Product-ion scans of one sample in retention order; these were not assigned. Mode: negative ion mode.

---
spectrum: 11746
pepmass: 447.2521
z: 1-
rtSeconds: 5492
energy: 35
mz: [279.2741, 185.0189]
i: [100, 1]

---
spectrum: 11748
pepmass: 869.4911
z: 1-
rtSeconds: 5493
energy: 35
mz: [379.1175, 591.2966, 592.2770, 397.1817, 676.0756, 658.1949, 609.2590, 398.2388, 380.1486, 610.3195, 278.2180, 304.9740, 415.3392, 416.2502]
i: [100, 90, 73, 64, 60, 57, 54, 41, 27, 27, 25, 20, 16, 14]

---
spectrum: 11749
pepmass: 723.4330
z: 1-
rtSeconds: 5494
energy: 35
mz: [705.5035, 277.3207, 469.3974, 209.2071, 704.7491, 463.3761, 679.1229, 443.3289, 493.6689, 639.2123, 227.0543, 594.2193, 517.1113, 301.2296]
i: [100, 68, 50, 26, 23, 21, 16, 16, 14, 13, 10, 10, 10, 9]

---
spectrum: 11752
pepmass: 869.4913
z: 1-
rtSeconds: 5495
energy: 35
mz: [592.1902, 397.1447, 591.2599, 676.1555, 379.2160, 398.1498, 658.2067, 380.1026, 415.2208, 609.1469, 609.7701, 277.2556, 610.3774, 675.2906]
i: [100, 73, 52, 43, 41, 40, 38, 29, 24, 24, 23, 17, 16, 15]

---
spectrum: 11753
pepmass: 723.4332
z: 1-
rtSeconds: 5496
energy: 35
mz: [705.2172, 277.1760, 469.4471, 445.3020, 661.3019, 209.0926, 687.4536, 293.3240, 487.5239, 618.9658, 663.5239, 678.4783, 278.7499, 245.3061]
i: [100, 77, 55, 39, 34, 27, 24, 24, 23, 21, 21, 17, 16, 15]

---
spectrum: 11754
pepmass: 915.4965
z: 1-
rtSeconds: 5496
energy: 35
mz: [871.9565, 893.9804, 897.7832, 840.5905, 554.0308, 829.5474, 559.1962, 880.3029, 706.5169, 854.2112, 861.4916, 664.8065]
i: [100, 45, 42, 39, 30, 27, 26, 25, 23, 23, 20, 10]

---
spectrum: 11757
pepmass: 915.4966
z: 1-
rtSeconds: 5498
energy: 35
mz: [607.7324, 871.9125, 848.0004, 746.3624, 278.9413, 858.4182, 762.8297, 856.0434, 711.9842, 897.5837, 456.7489, 529.1915, 845.3568, 898.3100]
i: [100, 61, 57, 53, 51, 47, 44, 40, 35, 32, 32, 29, 29, 29]

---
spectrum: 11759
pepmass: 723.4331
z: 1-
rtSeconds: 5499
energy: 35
mz: [704.9260, 469.3036, 277.3251, 705.6262, 687.5338, 293.1954, 663.2953, 487.4449, 604.6060, 579.5978, 625.6746, 635.1181, 207.9822, 227.2710]
i: [100, 79, 68, 66, 38, 38, 29, 27, 27, 25, 23, 21, 18, 18]

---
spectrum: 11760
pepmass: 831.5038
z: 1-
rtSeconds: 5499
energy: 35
mz: [553.3434, 255.2801, 391.2820, 241.1051, 571.2216, 277.2092, 551.4547, 575.3386, 413.3060, 770.4318, 297.0729, 571.8286, 253.2884, 763.3954]
i: [100, 75, 62, 52, 24, 24, 22, 20, 19, 16, 15, 8, 7, 6]

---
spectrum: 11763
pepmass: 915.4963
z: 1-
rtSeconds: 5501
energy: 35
mz: [856.6218, 421.7456, 712.1760, 739.3672, 832.1807, 637.0266, 898.0436, 283.1303]
i: [100, 92, 47, 22, 20, 19, 19, 9]

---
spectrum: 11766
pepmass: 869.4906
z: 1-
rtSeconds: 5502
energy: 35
mz: [592.1992, 593.3380, 380.2186, 611.2433, 677.2560, 659.1850, 277.3244, 398.6865, 397.3146, 379.0837, 399.4233, 658.1961, 610.2997, 591.1275]
i: [100, 79, 72, 63, 51, 51, 43, 35, 30, 26, 24, 24, 22, 22]

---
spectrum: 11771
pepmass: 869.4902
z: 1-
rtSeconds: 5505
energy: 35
mz: [592.7255, 397.2871, 380.2330, 379.0370, 677.2645, 611.3461, 853.2635, 398.1471, 610.4230, 657.8994, 277.3261, 593.5067, 659.3117, 609.4302]
i: [100, 47, 44, 40, 27, 26, 26, 23, 23, 22, 20, 20, 19, 17]

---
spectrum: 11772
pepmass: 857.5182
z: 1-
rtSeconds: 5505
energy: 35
mz: [577.3657, 279.2879, 415.3372, 595.3445, 241.1337, 576.7606, 297.2166, 579.3806, 298.9882, 502.9562, 751.1967, 597.6352, 504.2025, 511.2779]
i: [100, 93, 78, 23, 14, 10, 9, 7, 4, 4, 4, 4, 3, 3]

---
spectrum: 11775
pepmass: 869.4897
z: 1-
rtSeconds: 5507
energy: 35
mz: [591.2429, 397.2581, 379.2184, 657.1544, 609.1928, 277.3066, 675.1421, 415.1839, 361.1925, 287.0444, 851.3276, 305.3089, 319.1874, 823.4921]
i: [100, 74, 63, 45, 41, 34, 29, 17, 5, 5, 5, 4, 2, 2]

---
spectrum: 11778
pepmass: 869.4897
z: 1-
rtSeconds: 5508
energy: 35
mz: [593.3915, 592.2684, 677.2439, 379.1753, 399.2054, 278.2145, 397.2852, 380.1494, 398.2542, 611.2662, 657.2242, 591.2125, 381.2977, 676.1054]
i: [100, 81, 71, 52, 47, 45, 43, 42, 42, 35, 34, 33, 30, 28]

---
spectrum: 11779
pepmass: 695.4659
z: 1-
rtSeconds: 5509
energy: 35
mz: [415.3360, 433.3025, 630.9359, 677.4905, 676.8022, 278.1019, 413.1982, 435.3066, 591.5377, 674.9769, 635.2523, 431.1694, 280.3378, 649.8561]
i: [100, 35, 31, 8, 6, 5, 3, 3, 3, 3, 3, 3, 2, 2]

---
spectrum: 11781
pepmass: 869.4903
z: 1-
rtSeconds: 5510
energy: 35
mz: [591.2559, 397.1957, 379.1364, 277.3300, 657.0383, 609.2508, 675.1503, 415.2779, 305.2988, 565.4856, 253.0846, 287.1951, 851.3448, 443.3467]
i: [100, 93, 61, 44, 43, 39, 24, 16, 6, 5, 4, 4, 3, 3]

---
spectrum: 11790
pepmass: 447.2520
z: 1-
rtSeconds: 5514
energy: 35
mz: [279.2832]
i: [100]

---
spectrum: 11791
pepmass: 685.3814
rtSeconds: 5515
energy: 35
mz: [279.3125, 277.2353, 255.2502, 513.1046, 423.3264, 639.0604, 620.8602, 278.2628, 667.0424, 447.2375, 253.2228, 448.4075, 579.2349, 665.0781]
i: [100, 48, 32, 16, 13, 11, 9, 7, 3, 3, 3, 2, 2, 2]

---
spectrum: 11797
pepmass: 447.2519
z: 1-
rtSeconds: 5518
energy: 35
mz: [279.2992]
i: [100]

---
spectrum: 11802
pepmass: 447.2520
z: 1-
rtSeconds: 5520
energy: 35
mz: [279.2325, 185.0562]
i: [100, 1]

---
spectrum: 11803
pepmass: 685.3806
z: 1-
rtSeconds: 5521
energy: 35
mz: [279.2661, 277.2449, 255.3007, 513.2498, 423.2622, 621.0007, 638.8569, 256.2687, 667.3937, 512.5667, 620.1877, 253.1999, 448.1821, 610.9355]
i: [100, 71, 38, 27, 23, 16, 8, 6, 6, 5, 4, 4, 3, 3]

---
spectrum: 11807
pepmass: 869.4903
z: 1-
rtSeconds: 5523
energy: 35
mz: [592.3535, 591.1818, 397.2032, 379.1527, 658.0834, 610.3594, 398.1750, 609.0773, 277.3094, 676.1846, 657.1083, 380.1779, 278.2572, 415.2761]
i: [100, 79, 68, 67, 49, 45, 33, 33, 32, 30, 29, 26, 21, 11]

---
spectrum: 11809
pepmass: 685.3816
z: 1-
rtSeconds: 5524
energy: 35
mz: [277.3435, 255.3010, 513.2249, 621.1537, 638.9087, 423.3669, 253.0075, 666.8477, 447.3746, 234.8883, 620.4802, 667.4774, 379.4115, 611.5547]
i: [100, 56, 42, 25, 23, 14, 11, 8, 7, 5, 5, 4, 3, 3]

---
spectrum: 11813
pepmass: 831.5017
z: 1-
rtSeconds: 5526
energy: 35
mz: [553.3935, 391.2060, 255.1787, 277.1351, 575.3578, 571.3191, 770.7215, 413.1277, 551.3998, 297.0839, 241.0415, 253.1596, 569.2250, 800.9307]
i: [100, 82, 68, 54, 39, 32, 27, 24, 20, 18, 15, 13, 7, 7]

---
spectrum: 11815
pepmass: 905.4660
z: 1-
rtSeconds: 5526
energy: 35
mz: [869.2599, 591.3135, 379.1075, 397.2121, 657.0751, 886.1317, 609.3893, 868.6325, 415.1774, 675.1260, 470.4062, 887.3689, 861.1301, 776.0646]
i: [100, 33, 20, 16, 12, 10, 7, 6, 5, 4, 4, 3, 3, 2]

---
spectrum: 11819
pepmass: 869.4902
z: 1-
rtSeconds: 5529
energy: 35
mz: [592.2282, 593.3807, 397.2100, 379.0869, 398.2375, 611.1348, 380.1782, 677.1898, 591.3981, 399.1271, 659.3629, 658.7194, 416.3501, 825.2073]
i: [100, 76, 54, 47, 47, 46, 42, 39, 35, 34, 30, 23, 19, 19]

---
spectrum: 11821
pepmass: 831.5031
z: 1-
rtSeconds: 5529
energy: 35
mz: [553.2615, 255.2477, 391.3284, 575.3172, 277.3065, 413.2771, 551.4368, 571.2555, 241.0941, 297.1579, 389.3466, 561.3754, 577.2723, 569.4621]
i: [100, 83, 57, 23, 21, 21, 19, 18, 16, 14, 11, 8, 7, 7]

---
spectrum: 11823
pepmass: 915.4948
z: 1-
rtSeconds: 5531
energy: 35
mz: [899.3188, 753.4086, 873.3853, 503.5528, 856.1884, 459.2215, 544.9360]
i: [100, 76, 64, 57, 34, 26, 21]

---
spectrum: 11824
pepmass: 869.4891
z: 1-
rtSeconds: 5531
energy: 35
mz: [593.3170, 592.3553, 397.2087, 591.4252, 277.2820, 398.1616, 611.2411, 379.1953, 657.9889, 677.2375, 415.2912, 381.2178, 380.0441, 659.6771]
i: [100, 86, 65, 49, 48, 39, 35, 29, 28, 27, 27, 25, 25, 22]

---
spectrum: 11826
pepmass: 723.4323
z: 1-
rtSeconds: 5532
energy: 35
mz: [705.2970, 469.4865, 463.1700, 679.0007, 461.2053, 447.0941, 648.7017, 444.2936, 465.4287, 662.2170, 385.2885, 462.3043, 443.3017, 445.3540]
i: [100, 25, 18, 16, 16, 12, 10, 10, 9, 8, 8, 8, 7, 6]

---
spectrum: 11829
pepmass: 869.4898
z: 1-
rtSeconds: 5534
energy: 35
mz: [591.2733, 397.2411, 379.2105, 657.1193, 609.1514, 675.1487, 277.2775, 415.1832, 590.6591, 287.1471, 499.3593, 361.2492, 565.4551, 851.4088]
i: [100, 85, 71, 50, 45, 45, 42, 15, 9, 6, 4, 4, 3, 3]

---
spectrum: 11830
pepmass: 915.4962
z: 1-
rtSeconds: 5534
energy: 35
mz: [812.8576, 873.5754, 858.4559, 855.5931, 694.9464, 871.6139, 781.1086, 586.6306, 889.9451, 566.0445, 793.2725, 863.6891, 881.2286, 899.4457]
i: [100, 73, 54, 53, 38, 36, 33, 33, 29, 28, 26, 22, 18, 17]

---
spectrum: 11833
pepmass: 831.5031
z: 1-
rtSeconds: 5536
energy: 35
mz: [553.3640, 255.2234, 391.3098, 575.3470, 277.3192, 571.2987, 297.2060, 770.6915, 240.9207, 551.3634, 413.2341, 771.4167, 561.2272, 389.3355]
i: [100, 64, 62, 56, 55, 42, 27, 26, 23, 17, 15, 14, 13, 11]

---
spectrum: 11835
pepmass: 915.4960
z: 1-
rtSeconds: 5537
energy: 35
mz: [847.0862, 851.2995, 861.7237, 869.1852, 695.4704, 895.0582, 545.0408, 853.1686, 871.7753]
i: [100, 93, 66, 47, 44, 43, 37, 34, 28]

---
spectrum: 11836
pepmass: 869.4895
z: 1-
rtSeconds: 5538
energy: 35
mz: [591.1751, 397.1631, 379.1927, 609.2286, 675.2083, 657.2060, 277.3279, 415.1772, 287.1881, 305.1080, 851.5077, 443.4312, 565.5553, 300.9710]
i: [100, 81, 53, 49, 40, 39, 30, 20, 5, 5, 5, 4, 3, 3]

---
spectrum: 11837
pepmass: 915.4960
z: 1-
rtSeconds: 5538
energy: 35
mz: [749.1750, 856.8707, 686.5566, 821.3934, 809.2711, 896.6533, 845.7466, 863.2130, 679.4595, 885.6259, 859.7055, 650.2526, 898.0279]
i: [100, 48, 28, 26, 22, 18, 17, 16, 14, 13, 12, 11, 10]

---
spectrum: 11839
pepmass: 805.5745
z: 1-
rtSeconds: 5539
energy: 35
mz: [745.6566, 745.0256, 743.5740, 759.5680, 553.3528, 787.5857, 731.3113, 391.1776, 769.7240, 241.0585, 777.1956, 320.1901, 642.1091, 481.1237]
i: [100, 67, 15, 10, 6, 5, 2, 2, 2, 2, 2, 2, 1, 1]

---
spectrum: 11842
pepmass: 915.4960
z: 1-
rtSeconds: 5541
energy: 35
mz: [897.3224, 869.3953, 789.5435, 828.8334, 753.5323, 809.5573, 394.3024, 529.2330, 871.5255]
i: [100, 96, 26, 23, 21, 20, 13, 13, 13]

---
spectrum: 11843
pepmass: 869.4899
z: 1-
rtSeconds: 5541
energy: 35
mz: [591.2444, 397.2446, 379.2164, 657.0603, 609.2966, 277.2007, 675.2573, 415.2263, 287.1914, 305.1297, 565.3596, 674.5950, 361.2053, 443.4960]
i: [100, 72, 57, 32, 30, 29, 20, 18, 9, 5, 5, 4, 3, 3]

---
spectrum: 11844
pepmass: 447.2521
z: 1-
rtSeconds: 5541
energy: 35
mz: [279.2516]
i: [100]

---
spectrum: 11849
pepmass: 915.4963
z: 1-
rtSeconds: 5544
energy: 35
mz: [868.9459, 871.2247, 860.3585, 897.5981, 826.4400, 861.4865, 835.1772, 295.3329, 869.6242, 814.7627, 749.4111, 557.6498, 887.3394, 793.2894]
i: [100, 56, 38, 38, 36, 30, 21, 16, 15, 15, 14, 13, 12, 12]

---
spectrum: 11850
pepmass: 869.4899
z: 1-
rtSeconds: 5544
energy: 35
mz: [592.1883, 397.2135, 658.0872, 379.2111, 591.2209, 398.2703, 380.2197, 277.2039, 676.3297, 610.2978, 675.4523, 609.1748, 657.0859, 278.2810]
i: [100, 90, 71, 63, 62, 52, 45, 38, 35, 35, 33, 33, 31, 19]

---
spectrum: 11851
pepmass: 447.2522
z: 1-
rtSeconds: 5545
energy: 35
mz: [279.3212]
i: [100]

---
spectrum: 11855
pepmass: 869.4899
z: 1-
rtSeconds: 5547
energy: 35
mz: [592.2029, 397.1541, 591.2141, 379.1270, 676.2693, 380.1805, 609.2271, 658.2596, 398.1097, 610.1837, 675.2051, 277.2233, 656.9862, 416.2192]
i: [100, 93, 73, 66, 47, 44, 39, 38, 34, 28, 25, 23, 14, 11]

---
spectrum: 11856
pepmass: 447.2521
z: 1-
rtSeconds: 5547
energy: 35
mz: [279.2477]
i: [100]

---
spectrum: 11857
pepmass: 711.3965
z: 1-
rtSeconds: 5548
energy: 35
mz: [665.1490, 279.2449, 280.3207, 433.2398, 249.2387, 415.1874, 281.3223, 448.4444, 447.3299, 693.4724, 449.3366, 665.9865, 277.0766, 485.1724]
i: [100, 25, 16, 8, 7, 4, 4, 3, 3, 2, 1, 1, 1, 1]

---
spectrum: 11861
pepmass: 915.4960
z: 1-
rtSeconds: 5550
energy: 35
mz: [856.6122, 325.3181, 606.5482, 832.1044]
i: [100, 44, 39, 31]

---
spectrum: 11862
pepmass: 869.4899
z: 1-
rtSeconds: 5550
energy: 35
mz: [397.2405, 592.2932, 591.2475, 379.1086, 658.0970, 398.2101, 609.3558, 610.3467, 380.1863, 676.2916, 675.2415, 415.2566, 657.1004, 416.1854]
i: [100, 64, 63, 54, 49, 45, 27, 26, 21, 20, 19, 17, 10, 10]

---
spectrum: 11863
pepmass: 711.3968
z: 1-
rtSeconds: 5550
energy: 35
mz: [665.1628, 279.3381, 664.5298, 249.2758, 433.1594, 415.2735, 447.3604, 692.6872, 485.1725, 278.7291, 690.9736]
i: [100, 17, 11, 8, 5, 4, 3, 2, 2, 1, 1]

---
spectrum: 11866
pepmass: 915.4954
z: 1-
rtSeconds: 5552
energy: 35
mz: [397.3055, 755.0462, 516.2293, 556.3885, 559.5493, 762.1321, 785.4290, 898.1194]
i: [100, 95, 69, 66, 57, 47, 42, 41]

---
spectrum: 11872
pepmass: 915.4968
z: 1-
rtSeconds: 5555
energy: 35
mz: [869.9541, 578.4180, 907.2025, 577.3192, 582.4730, 872.1329, 685.1415, 609.2863, 843.6141, 829.1705, 492.8062, 524.5560]
i: [100, 25, 24, 22, 22, 15, 15, 14, 14, 13, 12, 10]

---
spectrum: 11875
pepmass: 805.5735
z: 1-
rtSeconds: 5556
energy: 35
mz: [745.5483, 744.9291, 743.6506, 759.5602, 553.5116, 391.2802, 255.2962, 571.5299, 240.9560, 786.8701, 506.0457, 282.2235, 769.4154]
i: [100, 48, 12, 11, 4, 3, 3, 1, 1, 1, 1, 1, 1]

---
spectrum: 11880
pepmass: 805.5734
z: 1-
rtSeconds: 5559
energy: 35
mz: [745.6133, 744.9548, 743.7589, 759.3169, 553.3961, 549.2086, 391.3234, 769.4580, 786.2888, 787.6019, 673.3046, 240.8984, 742.8397, 285.2617]
i: [100, 48, 9, 6, 4, 4, 3, 3, 3, 2, 1, 1, 1, 1]

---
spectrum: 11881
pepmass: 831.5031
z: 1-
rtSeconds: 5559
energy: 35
mz: [553.3538, 391.2886, 255.2212, 297.0623, 277.2979, 571.4038, 575.3071, 241.1025, 551.3593, 413.3892, 771.5732, 813.4963, 281.1907, 769.5676]
i: [100, 42, 42, 31, 26, 25, 21, 17, 13, 12, 10, 6, 6, 5]

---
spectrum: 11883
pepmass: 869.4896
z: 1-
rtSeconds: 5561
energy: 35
mz: [591.3414, 397.1934, 379.2219, 657.1482, 277.3007, 675.1179, 609.1835, 415.2054, 590.6513, 443.5225, 287.2057, 495.2798, 259.0066, 675.7490]
i: [100, 99, 62, 51, 48, 41, 36, 21, 18, 7, 6, 6, 5, 4]

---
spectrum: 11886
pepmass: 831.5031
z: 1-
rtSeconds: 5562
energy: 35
mz: [553.3633, 255.2743, 391.2682, 551.4438, 240.9549, 571.4318, 575.2153, 277.2082, 413.3336, 389.2524, 297.1686, 770.6606, 790.3040, 811.1462]
i: [100, 53, 50, 33, 29, 28, 26, 24, 17, 14, 11, 11, 9, 6]

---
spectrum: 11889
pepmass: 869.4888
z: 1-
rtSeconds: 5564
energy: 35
mz: [591.2855, 397.2080, 379.2226, 675.2018, 609.2106, 657.2256, 277.3315, 443.3644, 825.7072, 305.2684, 415.2354, 851.0671, 565.1226, 618.1282]
i: [100, 85, 70, 64, 55, 38, 33, 9, 8, 8, 8, 6, 5, 5]

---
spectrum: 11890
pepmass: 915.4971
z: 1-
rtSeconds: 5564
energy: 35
mz: [897.6160, 869.3624, 725.0557, 895.9227, 735.4166, 852.9669, 857.6058, 839.6171, 817.7115, 871.1575, 721.0362, 847.7633]
i: [100, 98, 73, 49, 44, 43, 30, 26, 24, 22, 18, 14]

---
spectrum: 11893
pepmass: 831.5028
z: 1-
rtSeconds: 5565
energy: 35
mz: [553.4702, 391.2698, 575.3513, 240.9890, 297.2563, 571.4200, 551.3398, 771.5152, 593.4161, 413.1494, 813.4950, 577.4711, 331.1352, 280.9299]
i: [100, 51, 33, 33, 26, 22, 14, 12, 11, 7, 5, 5, 5, 4]

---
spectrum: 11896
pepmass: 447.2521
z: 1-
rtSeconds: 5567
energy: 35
mz: [279.2325, 185.1035]
i: [100, 1]

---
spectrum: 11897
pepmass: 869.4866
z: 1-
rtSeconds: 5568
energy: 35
mz: [591.1506, 379.1643, 397.1466, 657.1437, 609.2313, 675.2106, 851.7560, 415.1630, 361.1688, 300.9614, 691.3820, 287.2488, 495.3614, 851.0506]
i: [100, 73, 70, 62, 38, 36, 25, 7, 7, 6, 6, 3, 3, 3]

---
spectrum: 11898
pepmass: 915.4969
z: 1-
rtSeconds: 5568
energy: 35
mz: [868.8998, 673.4658, 877.3964, 900.5109, 711.4013, 743.4581, 789.6955, 809.4924, 825.7082, 830.1744, 587.6395, 908.0275]
i: [100, 64, 60, 60, 51, 41, 31, 29, 29, 23, 18, 16]

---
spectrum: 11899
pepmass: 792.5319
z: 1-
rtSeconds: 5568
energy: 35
mz: [742.4839, 537.1893, 732.5267, 774.7205, 705.1411, 728.2240, 309.3046]
i: [100, 2, 2, 1, 1, 1, 1]

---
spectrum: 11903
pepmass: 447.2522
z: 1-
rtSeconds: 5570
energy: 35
mz: [279.2171]
i: [100]

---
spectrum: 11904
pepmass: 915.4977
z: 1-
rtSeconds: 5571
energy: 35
mz: [828.5396, 488.7560, 847.6683, 869.4234, 897.8368, 856.4879, 826.6119, 756.9244, 603.4468, 871.5200, 639.2048, 751.2117, 591.5610, 703.3221]
i: [100, 97, 75, 49, 45, 44, 36, 34, 28, 26, 25, 21, 21, 14]

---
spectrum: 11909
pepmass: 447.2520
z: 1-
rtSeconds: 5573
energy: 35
mz: [279.2743]
i: [100]

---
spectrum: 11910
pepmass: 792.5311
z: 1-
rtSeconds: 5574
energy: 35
mz: [742.4517, 774.2945, 559.9028, 772.0369]
i: [100, 2, 2, 1]

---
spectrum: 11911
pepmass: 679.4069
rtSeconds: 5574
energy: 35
mz: [211.1998, 249.2898, 429.3232, 447.2816, 635.3920, 661.2769, 485.1434, 634.6990, 633.7981, 253.0480, 415.3158, 663.9551, 507.5011, 633.1863]
i: [100, 81, 56, 38, 13, 9, 9, 9, 7, 6, 6, 6, 6, 4]

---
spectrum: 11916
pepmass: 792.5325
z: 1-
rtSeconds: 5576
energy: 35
mz: [742.4665, 279.2350, 636.2197, 732.3460, 729.8549, 296.1554, 537.3934]
i: [100, 2, 2, 1, 1, 1, 1]

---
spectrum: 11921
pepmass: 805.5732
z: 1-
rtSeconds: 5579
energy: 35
mz: [745.4600, 744.6293, 743.5429, 759.4067, 787.3633, 553.3722, 297.1751, 391.2444, 549.3159, 742.5455]
i: [100, 32, 9, 6, 4, 3, 2, 2, 1, 1]

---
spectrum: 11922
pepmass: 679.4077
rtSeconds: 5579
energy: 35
mz: [211.1595, 249.2566, 447.1722, 429.2921, 635.2775, 661.7974, 485.1569, 415.1646, 660.7136, 443.4023, 253.1906, 507.7610, 659.2796, 323.2830]
i: [100, 88, 74, 70, 20, 11, 11, 10, 6, 6, 5, 5, 5, 5]

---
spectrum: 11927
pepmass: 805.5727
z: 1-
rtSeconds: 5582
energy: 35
mz: [745.6218, 744.9297, 743.4512, 759.3591, 787.6863, 553.4868, 279.2269, 571.5435, 241.1365, 786.2733, 280.1691]
i: [100, 47, 9, 5, 3, 2, 2, 2, 1, 1, 1]

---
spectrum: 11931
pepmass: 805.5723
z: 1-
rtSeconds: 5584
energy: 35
mz: [745.6286, 744.7755, 743.4481, 553.3297, 759.2574, 251.2574, 482.5100, 571.4728, 787.6708, 391.4694]
i: [100, 33, 11, 5, 5, 2, 2, 2, 1, 1]

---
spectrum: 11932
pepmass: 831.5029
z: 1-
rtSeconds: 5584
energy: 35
mz: [553.4000, 391.3224, 571.4017, 277.3164, 297.0149, 551.3483, 575.4483, 241.0456, 593.3996, 569.4820, 279.1052, 770.5884, 771.6174, 413.0217]
i: [100, 39, 34, 18, 18, 15, 15, 10, 9, 9, 7, 7, 6, 5]

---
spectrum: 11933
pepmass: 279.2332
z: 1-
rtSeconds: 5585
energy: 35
mz: [261.3027, 259.1006, 243.2756, 237.1226, 263.1508, 143.0017, 221.1851, 207.2122]
i: [100, 10, 3, 3, 2, 2, 1, 1]

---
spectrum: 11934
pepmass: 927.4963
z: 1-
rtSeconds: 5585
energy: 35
mz: [862.9263, 850.3134, 324.9737, 910.4525, 906.7141, 409.3057, 695.1245, 483.3953, 747.3697, 881.1924, 909.1990, 733.4580]
i: [100, 21, 13, 11, 10, 8, 7, 7, 6, 5, 5, 5]

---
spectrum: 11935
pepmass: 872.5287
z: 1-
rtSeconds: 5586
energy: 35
mz: [812.5248, 826.3557, 811.8810, 659.8351, 854.3033, 399.3398, 818.2205, 325.1806, 589.7618, 594.4909, 658.3914, 593.3627, 729.0864, 684.4504]
i: [100, 67, 19, 5, 4, 4, 2, 2, 2, 2, 1, 1, 1, 1]

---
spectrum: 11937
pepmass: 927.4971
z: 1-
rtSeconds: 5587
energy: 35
mz: [863.0017, 909.3278, 840.6097, 848.1871, 592.9609, 866.4057, 647.7093, 842.9209, 883.3497, 507.1962, 911.7759, 647.0978, 881.0516, 796.7853]
i: [100, 36, 25, 21, 17, 17, 12, 11, 10, 8, 8, 7, 7, 6]

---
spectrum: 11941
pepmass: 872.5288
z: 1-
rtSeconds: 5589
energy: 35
mz: [812.4304, 826.3545, 854.5018, 476.3782, 828.4395, 768.9920, 562.4507, 742.4715, 640.5342, 840.3257, 806.8176, 293.2888, 813.6255]
i: [100, 72, 3, 3, 2, 2, 2, 2, 2, 2, 1, 1, 1]

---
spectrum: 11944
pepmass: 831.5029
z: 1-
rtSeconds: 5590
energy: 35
mz: [553.2753, 255.2318, 391.1789, 575.3282, 571.4686, 277.3156, 240.9893, 770.4081, 551.6198, 413.2061, 297.0797, 771.3458, 315.0001, 577.2700]
i: [100, 63, 59, 31, 30, 19, 16, 14, 12, 12, 12, 6, 6, 6]

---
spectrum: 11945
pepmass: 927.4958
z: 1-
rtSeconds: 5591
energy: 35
mz: [862.8954, 597.3532, 865.6358, 910.9984, 906.8869, 445.3886]
i: [100, 15, 11, 7, 7, 5]

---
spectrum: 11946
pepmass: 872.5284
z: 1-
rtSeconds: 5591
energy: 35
mz: [812.4140, 826.2902, 593.5732, 854.4542, 768.2530, 660.6024, 325.1871, 828.4922]
i: [100, 55, 2, 2, 2, 2, 1, 1]

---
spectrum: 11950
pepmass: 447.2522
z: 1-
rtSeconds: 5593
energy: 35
mz: [279.2389, 185.0637]
i: [100, 1]

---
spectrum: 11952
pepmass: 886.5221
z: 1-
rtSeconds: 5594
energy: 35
mz: [556.1293, 607.2816, 390.1579, 562.2394, 803.4186, 266.9471, 470.5767, 767.6490, 438.1928, 844.6426, 535.0079]
i: [100, 90, 81, 72, 64, 58, 44, 44, 40, 40, 28]

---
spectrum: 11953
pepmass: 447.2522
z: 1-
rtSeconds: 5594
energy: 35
mz: [279.2899, 412.4904, 211.2243, 185.1109, 358.0757, 404.4770, 431.2516, 429.4940, 142.0623, 336.3477]
i: [100, 4, 3, 3, 2, 2, 1, 1, 1, 1]

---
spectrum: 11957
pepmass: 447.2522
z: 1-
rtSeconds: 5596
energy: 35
mz: [279.2802]
i: [100]

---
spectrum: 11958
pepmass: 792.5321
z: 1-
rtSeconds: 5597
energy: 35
mz: [742.5856, 741.9078, 773.8727, 553.0904, 556.5396]
i: [100, 11, 4, 1, 1]

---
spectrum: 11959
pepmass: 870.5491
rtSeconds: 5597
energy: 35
mz: [828.0338, 552.5065, 657.9000, 397.1744, 600.3820, 805.0222, 519.2943, 810.6270, 708.2308, 834.8763, 575.4238, 622.3850, 592.1565, 782.4589]
i: [100, 84, 82, 62, 57, 47, 47, 44, 38, 37, 34, 34, 33, 31]

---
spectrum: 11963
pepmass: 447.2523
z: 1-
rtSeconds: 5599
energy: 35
mz: [279.2682, 185.1058]
i: [100, 1]

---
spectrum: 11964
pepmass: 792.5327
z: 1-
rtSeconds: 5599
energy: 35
mz: [742.4598, 774.6923, 537.2881, 732.6038, 542.5033, 569.0791, 772.9514]
i: [100, 2, 1, 1, 1, 1, 1]

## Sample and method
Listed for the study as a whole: Petroselinum crispum, blank sample
Instrument: LTQ-FT (Thermo Fisher Scientific)
Sample: organism: Petroselinum crispum; cultivar: Paramount; treatment: greenhouse grown, 34S labeled
Data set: LC-MS analysis of parsley
Accession: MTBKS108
